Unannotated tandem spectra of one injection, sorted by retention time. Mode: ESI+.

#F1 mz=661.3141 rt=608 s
strong (>30%): 419.219 661.313
medium (5-30%): 265.088 351.157 352.161 403.188 404.191 420.223
weak (<5%): 335.125 659.417

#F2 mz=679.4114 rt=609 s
strong (>30%): 121.029 181.089 196.112 266.153 418.208 679.411
medium (5-30%): 168.080 248.142 417.208 677.396

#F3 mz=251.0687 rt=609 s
strong (>30%): 181.090 251.068
medium (5-30%): 82.068 110.974 178.072 196.115 206.124 227.139 234.127 241.970

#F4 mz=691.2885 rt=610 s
strong (>30%): 691.289
medium (5-30%): 335.126 688.485
weak (<5%): 229.086 334.116 336.135 337.102 353.131 687.476 689.489

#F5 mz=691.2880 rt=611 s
strong (>30%): 691.288
medium (5-30%): 334.122 335.125 336.129 688.482
weak (<5%): 120.041 353.131 407.246 449.254 689.492

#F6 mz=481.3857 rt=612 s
strong (>30%): 251.069
medium (5-30%): 175.040 183.041 252.073 269.079 270.075 353.309 479.348 479.400
weak (<5%): 265.081

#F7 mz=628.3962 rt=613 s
strong (>30%): 526.327 527.331 628.396
medium (5-30%): 123.040 257.076 303.052 323.139 334.120 345.237 403.186

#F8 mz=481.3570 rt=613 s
strong (>30%): 251.068 481.357
medium (5-30%): 183.043 201.055 252.071 269.079 270.082 354.309 479.353
weak (<5%): 150.092

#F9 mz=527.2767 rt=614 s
strong (>30%): 527.276
medium (5-30%): 161.133 189.054 229.086 281.077 356.247 356.749 365.137 425.211 426.213

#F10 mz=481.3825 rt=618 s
strong (>30%): 481.383
medium (5-30%): 251.069 479.350
weak (<5%): 155.016 183.042 252.072 269.083 443.266 478.332 479.264

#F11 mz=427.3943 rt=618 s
strong (>30%): 95.085 109.101 121.101 123.118 135.118 149.132 191.181 219.211 425.387 427.391

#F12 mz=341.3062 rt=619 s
strong (>30%): 339.183 341.308
medium (5-30%): 145.070 149.051 149.097 158.977 209.905 251.102 262.118 332.143

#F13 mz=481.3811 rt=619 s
strong (>30%): 251.069 481.381
medium (5-30%): 252.074 269.080
weak (<5%): 183.043 229.092 261.181 270.083 478.338 479.349

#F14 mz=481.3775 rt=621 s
strong (>30%): 251.069 481.373
medium (5-30%): 183.041 252.068 269.083 479.346
weak (<5%): 135.115 229.093 251.123 364.744

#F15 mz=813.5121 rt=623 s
strong (>30%): 813.512
medium (5-30%): 229.087 250.162 405.243 519.292 535.288
weak (<5%): 184.073 259.096 489.301 536.287

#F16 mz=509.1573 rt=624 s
strong (>30%): 251.068 252.176 281.081
medium (5-30%): 181.089 196.113 197.116 253.180 269.073 282.081 299.087

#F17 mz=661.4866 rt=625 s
strong (>30%): 661.486
medium (5-30%): 313.146 381.200 403.188
weak (<5%): 229.086 252.174 259.096 266.154 335.124 404.192

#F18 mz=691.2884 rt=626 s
strong (>30%): 335.124 691.290
medium (5-30%): 334.119 336.130
weak (<5%): 81.070 291.067 337.130 353.140 379.150 689.492

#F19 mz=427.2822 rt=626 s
strong (>30%): 325.214
medium (5-30%): 145.104 326.220 425.385 427.287
weak (<5%): 107.085 125.059 131.088 201.162 287.233

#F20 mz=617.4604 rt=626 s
strong (>30%): 617.461
medium (5-30%): 491.378
weak (<5%): 81.070 109.100 229.089 311.150 313.144 381.210 615.357 615.423

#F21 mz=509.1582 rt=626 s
strong (>30%): 251.069 281.078
medium (5-30%): 229.081 282.082 299.090 506.368
weak (<5%): 252.174 269.077 270.080 335.136

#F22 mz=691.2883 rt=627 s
strong (>30%): 335.126 691.289
medium (5-30%): 120.044 204.101 334.115 336.127 351.122 353.135 379.157 671.403

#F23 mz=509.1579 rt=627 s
strong (>30%): 251.071 281.079
medium (5-30%): 229.087 252.070 269.077 282.085 283.088 299.090 465.251 507.393

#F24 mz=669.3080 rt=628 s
strong (>30%): 345.241 349.145
medium (5-30%): 125.058 243.066 243.175 255.066 311.125 313.149 338.100 667.458

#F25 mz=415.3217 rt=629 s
strong (>30%): 99.045 119.085 121.102 149.130 229.196 233.151 243.060 285.048 355.292 373.317

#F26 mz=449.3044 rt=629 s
strong (>30%): 183.041
medium (5-30%): 155.008 219.101 229.088 324.223 379.218 380.872 412.104 447.173 449.311

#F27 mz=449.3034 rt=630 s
strong (>30%): 183.042
medium (5-30%): 98.985 135.117 155.011 219.103 229.085 230.094 379.201 381.232 411.369

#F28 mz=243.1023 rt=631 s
strong (>30%): 131.049 187.038 189.054 243.104
medium (5-30%): 101.068 159.039 200.058 202.056 215.069 227.065

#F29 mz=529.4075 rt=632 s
strong (>30%): 529.407
medium (5-30%): 133.104 137.059 234.125 235.132 250.158 257.079 313.142 393.263 463.351

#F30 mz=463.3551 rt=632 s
strong (>30%): 463.356
medium (5-30%): 183.044 341.304
weak (<5%): 127.016 133.085 155.010 201.051 449.304 461.258 461.337

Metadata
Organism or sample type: Citrus sinensis
MS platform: maXis 4G
Preparation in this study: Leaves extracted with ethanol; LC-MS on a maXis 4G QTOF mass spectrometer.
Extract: ethanol
Method: maXis 4G LC-MS
Material: leaf
Data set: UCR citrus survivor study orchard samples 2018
